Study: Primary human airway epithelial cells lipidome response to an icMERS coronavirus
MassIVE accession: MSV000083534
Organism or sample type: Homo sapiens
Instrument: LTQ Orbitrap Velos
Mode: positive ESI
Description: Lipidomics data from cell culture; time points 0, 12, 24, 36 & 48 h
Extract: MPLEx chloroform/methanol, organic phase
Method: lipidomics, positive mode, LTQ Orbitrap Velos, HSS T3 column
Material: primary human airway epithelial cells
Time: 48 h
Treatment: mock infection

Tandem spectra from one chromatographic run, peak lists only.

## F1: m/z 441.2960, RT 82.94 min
[315.325,41],[327.266,16],[357.247,71],[381.313,56],[382.089,25],[383.217,16]
[397.458,16],[399.215,30],[423.246,100],[424.225,43]

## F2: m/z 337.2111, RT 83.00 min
[179.060,15],[238.233,18],[277.291,27],[278.269,8],[279.243,23],[280.330,12]
[294.314,11],[295.106,17],[319.310,100],[320.267,31]

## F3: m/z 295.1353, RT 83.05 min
[140.123,9],[180.234,13],[181.231,16],[196.246,36],[220.273,8],[237.170,15]
[238.248,100],[267.241,10],[277.286,71],[278.261,37]

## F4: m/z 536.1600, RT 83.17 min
[149.044,36],[167.055,16],[281.050,51],[299.061,87],[320.918,17],[359.027,14]
[415.035,48],[417.856,52],[476.757,16],[476.869,100]

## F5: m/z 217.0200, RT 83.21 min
[114.091,2],[155.070,4],[157.096,2],[157.934,3],[158.012,3],[158.947,5]
[173.080,3],[175.985,3],[193.996,1],[217.017,100]

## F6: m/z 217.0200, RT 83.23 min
[129.851,5],[155.177,5],[157.178,100],[158.099,27],[159.192,5],[173.209,14]
[176.047,48],[185.187,6],[189.141,5],[199.091,33]

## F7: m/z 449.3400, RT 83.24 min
[109.100,100],[110.075,87],[125.132,80],[137.131,85],[138.124,79],[146.809,81]
[237.081,88],[293.719,88],[302.076,88]

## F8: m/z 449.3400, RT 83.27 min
[141.052,18],[142.054,16],[290.263,28],[291.200,26],[364.056,13],[389.372,18]
[413.327,17],[431.378,100],[432.401,35],[433.262,15]

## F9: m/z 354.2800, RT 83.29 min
[103.061,100],[118.089,48],[175.058,60],[294.267,2],[336.253,8],[337.240,33]

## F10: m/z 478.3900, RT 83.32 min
[179.035,3],[263.901,4],[304.903,14],[322.914,28],[359.842,3],[360.838,29]
[418.855,12],[419.851,100],[436.855,2],[437.858,5]

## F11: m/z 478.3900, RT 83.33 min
[349.263,16],[360.954,24],[393.143,11],[394.007,17],[418.651,43],[419.919,49]
[421.152,19],[436.981,11],[460.289,100],[461.362,51]

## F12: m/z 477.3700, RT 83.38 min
[359.011,9],[390.392,9],[392.229,13],[417.261,26],[418.329,16],[419.385,22]
[420.313,9],[433.229,15],[459.465,100],[460.367,79]

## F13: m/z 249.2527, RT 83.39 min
[118.122,38],[132.138,100],[192.138,4]

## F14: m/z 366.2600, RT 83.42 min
[106.902,45],[112.146,37],[154.119,100],[167.067,34],[232.252,35],[260.838,38]
[268.298,44],[281.115,40],[318.232,35]

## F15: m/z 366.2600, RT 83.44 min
[154.191,20],[221.112,15],[281.153,18],[294.347,26],[306.319,53],[308.001,26]
[309.190,28],[332.383,16],[348.426,100],[349.271,58]

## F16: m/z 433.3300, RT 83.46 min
[98.984,100],[149.023,13],[154.121,6],[168.874,4],[208.953,25],[210.949,24]
[238.999,5],[320.918,7],[322.233,4],[392.846,4]

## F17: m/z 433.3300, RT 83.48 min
[85.082,34],[127.126,58],[141.177,35],[274.992,86],[289.055,100],[293.245,34]
[320.914,97],[322.912,65],[415.327,83],[416.324,64]

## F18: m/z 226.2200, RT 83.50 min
[124.118,13],[153.193,12],[166.068,60],[167.197,66],[168.161,22],[182.159,20]
[184.172,14],[207.222,17],[208.120,100],[209.171,35]

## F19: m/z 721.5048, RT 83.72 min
[184.048,23],[580.717,25],[595.389,71],[636.291,46],[637.064,36],[661.388,64]
[662.771,24],[702.974,55],[703.801,100],[704.725,29]

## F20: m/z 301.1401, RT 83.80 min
[159.107,27],[171.025,53],[179.124,65],[202.206,21],[218.242,50],[241.178,44]
[243.231,69],[245.093,100],[282.287,22],[284.240,53]

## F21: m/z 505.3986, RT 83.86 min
[283.125,13],[371.286,14],[417.209,22],[420.232,19],[445.364,19],[447.301,22]
[461.566,26],[487.406,100],[488.330,22],[497.075,46]

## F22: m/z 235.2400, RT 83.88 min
[118.113,100],[132.121,7],[136.168,3],[138.070,21],[153.130,3],[175.050,5]
[178.126,21],[193.014,9],[217.256,5],[218.254,3]

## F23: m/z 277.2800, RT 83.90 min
[132.133,38],[146.133,100],[193.087,2],[203.113,4],[217.183,4],[219.184,4]
[220.207,10],[235.199,3],[259.175,13],[260.108,4]

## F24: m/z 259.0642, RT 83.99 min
[162.144,100],[185.199,45],[199.135,81],[200.055,28],[201.077,19],[202.185,28]
[217.171,60],[240.288,24],[241.291,73],[242.182,29]

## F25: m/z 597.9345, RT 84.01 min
[343.176,18],[485.513,16],[513.049,53],[537.713,44],[538.894,54],[539.996,23]
[545.413,17],[579.594,51],[580.636,78],[581.584,100]

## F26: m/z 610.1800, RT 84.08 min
[149.045,16],[221.084,27],[239.094,15],[281.050,13],[285.009,31],[299.061,20]
[355.069,100],[400.984,9],[415.035,10],[591.661,10]

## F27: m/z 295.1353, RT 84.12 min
[140.170,13],[181.197,20],[182.198,10],[196.224,36],[235.276,7],[237.224,10]
[238.270,100],[253.249,8],[277.336,73],[278.324,37]

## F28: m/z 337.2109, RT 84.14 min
[193.238,10],[251.217,10],[255.100,11],[277.177,31],[279.266,15],[293.257,12]
[301.335,23],[305.276,10],[319.292,100],[320.354,23]

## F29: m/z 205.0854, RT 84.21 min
[104.070,23],[109.098,12],[121.136,12],[135.146,12],[147.048,20],[149.080,92]
[163.097,100],[163.972,47],[187.164,39],[188.100,23]

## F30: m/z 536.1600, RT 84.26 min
[149.045,38],[281.050,52],[299.061,100],[320.918,17],[344.976,15],[359.028,15]
[415.036,49],[417.856,45],[476.758,16],[476.869,95]

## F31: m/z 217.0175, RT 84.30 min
[135.020,4],[142.112,5],[157.116,100],[157.873,28],[161.207,6],[173.214,11]
[175.138,15],[176.085,31],[199.234,51],[200.222,5]

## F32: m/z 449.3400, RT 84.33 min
[109.102,100],[123.117,93],[184.180,76],[208.119,51],[210.969,65],[324.200,62]
[428.822,61],[433.474,79]

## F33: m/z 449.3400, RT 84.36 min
[141.141,22],[149.192,17],[290.240,28],[291.247,29],[309.253,19],[391.350,18]
[403.244,19],[431.465,100],[432.132,37],[433.291,21]

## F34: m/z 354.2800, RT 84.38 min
[103.037,100],[118.060,46],[175.067,69],[337.224,39]

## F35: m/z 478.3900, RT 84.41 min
[263.900,4],[281.912,3],[304.903,18],[322.914,34],[359.842,3],[360.838,34]
[418.855,18],[419.851,100],[437.863,4],[478.393,3]

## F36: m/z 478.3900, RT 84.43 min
[360.964,38],[391.285,15],[393.235,14],[417.342,15],[418.204,33],[418.985,52]
[420.065,35],[437.050,17],[460.500,100],[461.437,61]

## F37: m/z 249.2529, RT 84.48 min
[118.122,37],[132.138,100],[192.138,4]

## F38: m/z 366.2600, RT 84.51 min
[154.120,100],[169.087,22],[176.191,24],[197.874,29],[211.982,25],[268.300,43]
[274.178,31],[284.290,34],[319.392,25],[343.155,24]

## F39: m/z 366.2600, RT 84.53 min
[154.133,36],[221.092,14],[306.155,52],[308.305,38],[309.083,17],[322.310,21]
[323.141,11],[331.289,24],[348.200,100],[349.230,44]

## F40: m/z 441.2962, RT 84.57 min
[185.138,21],[309.314,15],[315.262,35],[356.207,17],[357.176,32],[366.883,13]
[381.287,39],[423.396,100],[424.356,42],[432.800,24]

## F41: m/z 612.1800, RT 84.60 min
[149.045,22],[221.084,27],[239.094,19],[285.008,29],[287.006,23],[299.062,18]
[301.059,17],[355.069,58],[356.069,35],[357.066,100]

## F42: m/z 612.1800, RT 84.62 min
[221.059,7],[283.136,7],[355.039,53],[356.075,37],[357.066,100],[527.197,8]
[579.154,11],[593.625,8],[594.449,10],[595.404,18]

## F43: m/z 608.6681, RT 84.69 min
[552.534,15],[590.813,100],[591.752,64]

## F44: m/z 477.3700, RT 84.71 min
[320.918,22],[322.915,13],[358.843,27],[359.843,10],[417.857,100],[418.854,75]
[419.852,25],[420.771,8],[452.756,8],[453.756,9]

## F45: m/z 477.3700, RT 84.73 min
[371.135,10],[392.154,24],[393.149,16],[403.293,19],[417.435,23],[418.338,15]
[419.373,19],[442.377,10],[459.325,100],[460.418,88]

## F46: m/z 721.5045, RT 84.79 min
[184.018,25],[456.867,22],[595.373,95],[606.574,22],[636.343,61],[664.632,32]
[677.729,21],[703.043,51],[703.673,100],[704.515,53]

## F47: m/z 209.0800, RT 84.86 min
[135.178,3],[149.001,69],[149.831,4],[152.151,11],[153.111,4],[165.173,2]
[167.009,44],[167.882,4],[191.032,100],[192.015,6]

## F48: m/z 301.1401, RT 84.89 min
[175.100,18],[238.205,26],[240.259,48],[241.257,41],[243.220,18],[245.069,41]
[255.308,23],[281.195,18],[283.285,100],[284.934,18]

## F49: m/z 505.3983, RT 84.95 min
[283.102,15],[343.211,15],[445.372,21],[447.248,15],[461.183,12],[469.402,10]
[487.500,100],[488.390,20],[496.368,13],[497.107,31]

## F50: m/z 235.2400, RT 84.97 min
[118.091,100],[132.063,6],[136.042,3],[138.099,19],[175.148,4],[178.115,25]
[193.021,12],[217.175,4]

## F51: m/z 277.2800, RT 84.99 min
[132.096,37],[146.182,100],[217.223,5],[219.175,2],[220.192,8],[221.111,3]
[235.181,4],[249.201,3],[259.197,12],[260.206,4]

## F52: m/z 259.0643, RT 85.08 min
[162.168,100],[185.094,49],[198.238,44],[199.218,54],[200.166,36],[202.153,47]
[203.064,28],[229.149,27],[241.223,83],[242.158,40]

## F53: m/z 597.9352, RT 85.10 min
[467.394,20],[491.515,10],[513.321,35],[537.910,68],[539.236,29],[554.125,26]
[562.402,9],[579.544,35],[580.557,40],[581.622,100]

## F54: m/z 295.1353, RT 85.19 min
[140.126,13],[180.193,16],[196.192,20],[236.290,6],[237.212,8],[238.186,100]
[253.196,9],[267.204,7],[277.190,69],[278.294,39]

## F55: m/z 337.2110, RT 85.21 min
[179.144,7],[249.224,10],[263.326,7],[277.075,29],[279.171,14],[280.255,14]
[294.260,8],[295.226,14],[319.281,100],[320.168,17]

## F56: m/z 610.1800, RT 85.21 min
[149.044,16],[221.084,24],[239.094,16],[281.050,12],[285.009,31],[299.061,19]
[355.069,100],[400.984,9],[415.036,11],[591.661,9]

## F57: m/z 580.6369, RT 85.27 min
[297.283,7],[302.216,8],[324.341,20],[353.431,9],[495.198,8],[520.119,13]
[521.068,16],[537.173,7],[562.745,100],[563.717,68]

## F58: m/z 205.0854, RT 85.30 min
[105.126,12],[121.069,8],[123.092,7],[148.170,8],[149.080,64],[163.019,100]
[163.876,12],[177.098,7],[187.193,25],[188.216,42]

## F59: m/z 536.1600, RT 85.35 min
[149.045,35],[167.055,15],[281.050,47],[299.061,92],[320.919,17],[359.027,14]
[415.035,46],[417.856,51],[451.862,13],[476.869,100]

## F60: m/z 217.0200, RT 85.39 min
[59.092,8],[114.045,10],[155.064,9],[157.170,100],[158.028,19],[158.969,8]
[167.027,7],[173.119,8],[176.070,42],[199.015,52]
